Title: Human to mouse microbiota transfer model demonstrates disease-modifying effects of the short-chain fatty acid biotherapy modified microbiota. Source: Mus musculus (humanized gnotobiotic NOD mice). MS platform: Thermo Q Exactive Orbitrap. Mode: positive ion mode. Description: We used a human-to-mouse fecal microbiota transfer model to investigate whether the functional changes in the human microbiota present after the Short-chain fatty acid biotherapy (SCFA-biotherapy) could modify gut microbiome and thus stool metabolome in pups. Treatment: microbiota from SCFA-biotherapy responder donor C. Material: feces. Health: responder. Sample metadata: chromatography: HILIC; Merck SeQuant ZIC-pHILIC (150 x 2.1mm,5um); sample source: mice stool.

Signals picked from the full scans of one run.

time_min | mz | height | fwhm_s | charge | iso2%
4.94 | 542.2720 | 8.8e6 | 8 | 1 | -
4.94 | 347.2435 | 8.5e6 | 5 | 1 | -
4.96 | 425.1925 | 8.9e6 | 21 | 1 | -
5.00 | 391.2083 | 1.9e7 | 23 | 1 | -
5.02 | 373.2339 | 1.4e7 | 17 | 1 | -
5.02 | 613.2830 | 1.0e7 | 18 | - | -
5.08 | 349.1519 | 1.1e7 | 29 | 1 | -
5.11 | 306.1491 | 5.4e6 | 22 | - | -
5.16 | 441.3733 | 2.9e7 | 54 | 1 | 6
5.16 | 439.3576 | 6.2e6 | 53 | - | -
5.16 | 210.1130 | 5.3e6 | 34 | 1 | -
5.17 | 269.1751 | 6.4e6 | 24 | 1 | -
5.19 | 239.1396 | 5.7e6 | 29 | - | -
5.20 | 377.1924 | 7.4e6 | 33 | 1 | -
5.31 | 211.1334 | 1.1e7 | 77 | 1 | -
5.37 | 253.1802 | 7.1e6 | 63 | 1 | -
5.46 | 455.3526 | 6.1e6 | 52 | - | -
5.47 | 309.0870 | 7.2e6 | 58 | - | -
5.47 | 193.1229 | 6.2e6 | 67 | - | -
5.61 | 423.3627 | 5.5e6 | 52 | - | -
5.64 | 458.3717 | 6.4e6 | 50 | - | -
5.69 | 457.3683 | 1.9e7 | 51 | - | -
5.72 | 473.3631 | 7.1e6 | 51 | 1 | -
5.73 | 491.3737 | 5.9e6 | 53 | - | -
5.81 | 100.0758 | 3.6e7 | 27 | - | -
5.84 | 271.0606 | 2.8e7 | 75 | 1 | -
5.87 | 184.0610 | 5.2e6 | 22 | - | -
5.88 | 273.0754 | 5.8e6 | 39 | - | -
5.91 | 114.0915 | 1.0e7 | 40 | 1 | -
5.91 | 195.1232 | 7.9e6 | 16 | - | -
5.91 | 400.1392 | 6.1e6 | 19 | 1 | -
5.91 | 425.1923 | 5.8e6 | 8 | 1 | -
5.93 | 391.2081 | 1.0e7 | 8 | 1 | -
5.94 | 239.1394 | 5.2e6 | 9 | - | -
5.96 | 127.0390 | 6.4e6 | 69 | - | -
5.97 | 254.1503 | 1.3e7 | 18 | 1 | 5
5.97 | 219.0868 | 1.3e7 | 38 | - | -
5.97 | 272.1130 | 5.9e6 | 69 | - | -
5.99 | 271.0816 | 1.3e8 | 68 | 1 | 1
5.99 | 288.1082 | 3.2e7 | 69 | 1 | 4
5.99 | 235.1082 | 6.6e6 | 31 | - | -
6.07 | 169.0976 | 2.0e7 | 103 | - | -
6.13 | 100.0758 | 6.2e7 | 76 | - | -
6.13 | 212.0955 | 1.3e7 | 101 | 1 | -
6.34 | 155.0818 | 1.4e7 | 91 | - | -
6.64 | 255.0656 | 2.0e7 | 61 | 1 | -
6.67 | 219.0869 | 7.3e6 | 18 | 1 | -
6.69 | 293.0635 | 2.5e7 | 69 | 1 | -
6.69 | 254.1503 | 5.9e6 | 24 | 1 | -
6.77 | 123.0555 | 3.9e7 | 80 | - | -
6.88 | 160.0972 | 2.3e7 | 87 | - | -
7.21 | 273.0978 | 7.7e6 | 56 | - | -
7.23 | 213.1238 | 5.3e6 | 94 | - | -
7.50 | 340.2600 | 2.9e7 | 16 | 2 | -
7.53 | 533.3270 | 1.5e7 | 15 | 1 | 10
7.53 | 593.3342 | 7.3e6 | 7 | 1 | 10
7.56 | 426.3222 | 6.5e6 | 5 | 1 | -
7.59 | 453.3444 | 1.4e8 | 8 | 1 | 4
7.59 | 227.1760 | 4.3e7 | 7 | 1 | 4
7.59 | 470.3711 | 3.1e7 | 8 | 1 | 4
7.59 | 524.3721 | 8.5e6 | 10 | 1 | -
7.59 | 520.3406 | 6.9e6 | 8 | 1 | -
7.59 | 400.1394 | 6.5e6 | 8 | 1 | -
7.59 | 387.2497 | 6.3e6 | 8 | 1 | -
7.59 | 522.3561 | 6.2e6 | 10 | 1 | -
7.59 | 281.0925 | 5.4e6 | 10 | - | -
7.59 | 239.1395 | 5.2e6 | 10 | - | -
7.61 | 679.5120 | 7.6e7 | 9 | 1 | 9
7.61 | 309.0875 | 2.9e7 | 9 | 1 | -
7.61 | 496.3409 | 2.2e7 | 7 | 1 | -
7.61 | 696.5388 | 1.0e7 | 9 | 1 | -
7.61 | 235.1083 | 7.6e6 | 10 | 1 | -
7.62 | 613.2830 | 3.2e7 | 8 | 1 | 13
7.62 | 475.3266 | 6.5e6 | 7 | 1 | -
7.64 | 271.0818 | 1.3e8 | 9 | 1 | -
7.64 | 288.1084 | 3.6e7 | 10 | 1 | -
7.64 | 454.2952 | 2.0e7 | 6 | 1 | -
7.64 | 236.0925 | 1.3e7 | 6 | - | -
7.64 | 302.3059 | 9.8e6 | 13 | 1 | -
7.65 | 123.0556 | 1.0e8 | 5 | 1 | -
7.65 | 303.1345 | 3.3e7 | 6 | 1 | -
7.65 | 440.2780 | 2.9e7 | 5 | 1 | 5
7.65 | 155.0819 | 2.2e7 | 5 | 1 | -
7.65 | 169.0977 | 1.6e7 | 6 | 1 | -
7.65 | 312.1081 | 1.2e7 | 6 | - | -
7.65 | 426.2626 | 8.7e6 | 5 | 1 | -
7.65 | 322.1426 | 8.3e6 | 5 | - | -
7.65 | 184.0974 | 7.6e6 | 8 | - | -
7.65 | 288.2903 | 7.3e6 | 14 | 1 | -
7.65 | 127.0390 | 6.8e6 | 8 | - | -
7.65 | 294.0977 | 6.3e6 | 6 | - | -
7.65 | 248.1145 | 6.2e6 | 6 | - | -
7.65 | 312.1428 | 5.9e6 | 6 | - | -
7.65 | 324.1438 | 5.4e6 | 12 | - | -
7.67 | 160.0973 | 9.9e7 | 5 | 1 | -
7.67 | 213.1240 | 2.2e7 | 5 | 1 | -
7.67 | 154.0979 | 1.6e7 | 5 | - | -
7.67 | 382.1494 | 1.5e7 | 5 | 1 | -
7.67 | 591.3188 | 1.4e7 | 11 | 1 | -
7.67 | 297.1813 | 1.4e7 | 5 | 1 | -
7.67 | 240.1237 | 1.3e7 | 32 | 1 | -
7.67 | 391.2083 | 1.2e7 | 10 | 1 | -
7.67 | 226.1081 | 1.0e7 | 17 | - | -
7.67 | 310.1476 | 1.0e7 | 6 | - | -
7.67 | 142.0867 | 1.0e7 | 5 | - | -
7.67 | 211.1083 | 1.0e7 | 6 | 1 | -
7.67 | 349.1524 | 8.9e6 | 7 | 1 | 27
7.67 | 425.1926 | 7.5e6 | 10 | 1 | -
7.67 | 210.1132 | 6.9e6 | 6 | - | -
7.67 | 224.1286 | 5.5e6 | 6 | - | -
7.67 | 260.1286 | 5.4e6 | 5 | - | -
7.67 | 283.1656 | 5.4e6 | 6 | - | -
7.68 | 377.1924 | 8.1e6 | 9 | 1 | -
7.68 | 127.0505 | 6.6e6 | 6 | - | -
7.68 | 325.1386 | 5.2e6 | 13 | 1 | -
7.70 | 211.1336 | 1.5e7 | 5 | 1 | -
7.70 | 203.1396 | 1.0e7 | 9 | 1 | -
7.70 | 225.1238 | 9.4e6 | 8 | - | -
7.70 | 193.1230 | 7.5e6 | 5 | - | -
7.70 | 246.1706 | 7.4e6 | 5 | - | -
7.70 | 258.1344 | 6.4e6 | 10 | - | -
7.70 | 235.1698 | 6.1e6 | 5 | - | -
7.71 | 273.0976 | 4.3e7 | 9 | 1 | 4
7.71 | 253.1803 | 9.5e6 | 6 | 1 | -
7.71 | 218.0930 | 6.7e6 | 8 | 1 | -
7.73 | 283.1084 | 8.8e6 | 8 | - | -
7.73 | 227.1029 | 6.2e6 | 15 | - | -
7.74 | 255.1458 | 4.1e7 | 8 | 1 | -
7.74 | 238.1191 | 2.1e7 | 9 | 1 | -
7.74 | 196.0975 | 1.3e7 | 15 | 1 | -
7.74 | 254.1028 | 1.1e7 | 19 | - | -
7.74 | 200.0925 | 1.1e7 | 14 | 1 | -
7.74 | 308.1728 | 8.9e6 | 9 | 1 | -
7.74 | 197.0927 | 5.7e6 | 29 | - | -
7.76 | 222.0879 | 2.3e7 | 10 | 1 | -
7.76 | 285.1444 | 8.6e6 | 10 | - | -
7.77 | 116.0709 | 2.0e7 | 9 | 1 | -
7.77 | 244.1185 | 1.1e7 | 71 | 1 | -
7.77 | 174.1494 | 7.7e6 | 13 | - | -
7.77 | 180.0661 | 6.7e6 | 14 | 1 | -
7.79 | 200.1119 | 7.6e6 | 14 | 1 | -
7.83 | 199.1084 | 7.0e7 | 13 | - | -
7.83 | 224.1034 | 2.4e7 | 15 | 1 | -
7.83 | 258.1090 | 1.9e7 | 13 | 1 | -
7.83 | 140.0822 | 1.6e7 | 11 | 1 | -
7.83 | 235.1194 | 8.4e6 | 12 | - | -
7.83 | 251.1029 | 7.9e6 | 15 | - | -
7.83 | 229.1550 | 6.5e6 | 25 | - | -
7.85 | 166.0867 | 5.9e6 | 12 | - | -
7.86 | 206.0930 | 6.6e6 | 13 | - | -
7.88 | 170.0928 | 9.9e6 | 11 | 1 | -
7.89 | 151.0618 | 1.8e7 | 10 | 1 | -
7.89 | 351.1678 | 7.5e6 | 20 | - | -
7.91 | 450.1613 | 5.3e7 | 16 | 1 | -
7.91 | 253.1186 | 5.6e6 | 27 | - | -
7.94 | 455.1167 | 1.5e7 | 16 | 1 | 5
7.94 | 293.0636 | 5.5e6 | 15 | 1 | -
7.95 | 236.1034 | 8.3e6 | 23 | - | -
7.97 | 124.0396 | 6.0e7 | 17 | 1 | -
7.97 | 241.0712 | 1.4e7 | 15 | 1 | -
8.00 | 230.1028 | 5.9e7 | 24 | 1 | -
8.00 | 238.1078 | 6.3e6 | 23 | - | -
8.03 | 206.0818 | 1.5e7 | 14 | 1 | -
8.03 | 111.0442 | 5.8e6 | 15 | - | -
8.06 | 228.0872 | 8.5e6 | 26 | 1 | -
8.07 | 192.0660 | 3.7e8 | 15 | 1 | 1
8.07 | 146.0604 | 1.3e8 | 15 | 1 | -
8.07 | 214.0480 | 3.2e7 | 15 | 1 | -
8.07 | 174.0554 | 3.1e7 | 15 | 1 | -
8.07 | 190.1080 | 1.2e7 | 48 | - | -
8.07 | 256.0821 | 6.4e6 | 50 | 1 | -
8.07 | 268.1044 | 6.1e6 | 14 | - | -
8.09 | 243.1344 | 1.7e7 | 28 | 1 | -
8.11 | 223.1083 | 7.5e6 | 31 | - | -
8.11 | 213.1239 | 5.6e6 | 19 | - | -
8.15 | 186.1243 | 3.9e7 | 12 | 1 | -
8.15 | 170.0817 | 1.6e7 | 65 | - | -
8.15 | 240.0871 | 5.3e6 | 42 | - | -
8.15 | 377.1712 | 5.2e6 | 15 | 1 | -
8.17 | 185.0927 | 2.0e7 | 25 | - | -
8.17 | 212.1037 | 2.0e7 | 42 | 1 | -
8.17 | 615.4043 | 1.8e7 | 24 | 1 | 13
8.17 | 313.1391 | 7.1e6 | 41 | 1 | -
8.17 | 239.1142 | 6.1e6 | 18 | - | -
8.18 | 269.1497 | 7.1e6 | 34 | - | -
8.20 | 186.0767 | 6.8e6 | 24 | 1 | -
8.21 | 250.1078 | 1.1e7 | 14 | 1 | -
8.21 | 248.0923 | 6.8e6 | 16 | - | -
8.23 | 198.0767 | 1.1e7 | 19 | - | -
8.23 | 226.0716 | 8.3e6 | 35 | - | -
8.23 | 224.0924 | 7.0e6 | 24 | - | -
8.27 | 179.0939 | 8.9e6 | 15 | - | -
8.27 | 113.0712 | 7.5e6 | 12 | - | -
8.27 | 241.1184 | 5.5e6 | 34 | - | -
8.27 | 180.0860 | 5.3e6 | 16 | - | -
8.32 | 178.0902 | 1.2e8 | 16 | - | -
8.32 | 246.1341 | 5.8e6 | 34 | - | -
8.33 | 158.0816 | 5.3e7 | 46 | 1 | -
8.33 | 218.1028 | 1.5e7 | 36 | - | -
8.33 | 273.1450 | 7.3e6 | 35 | - | -
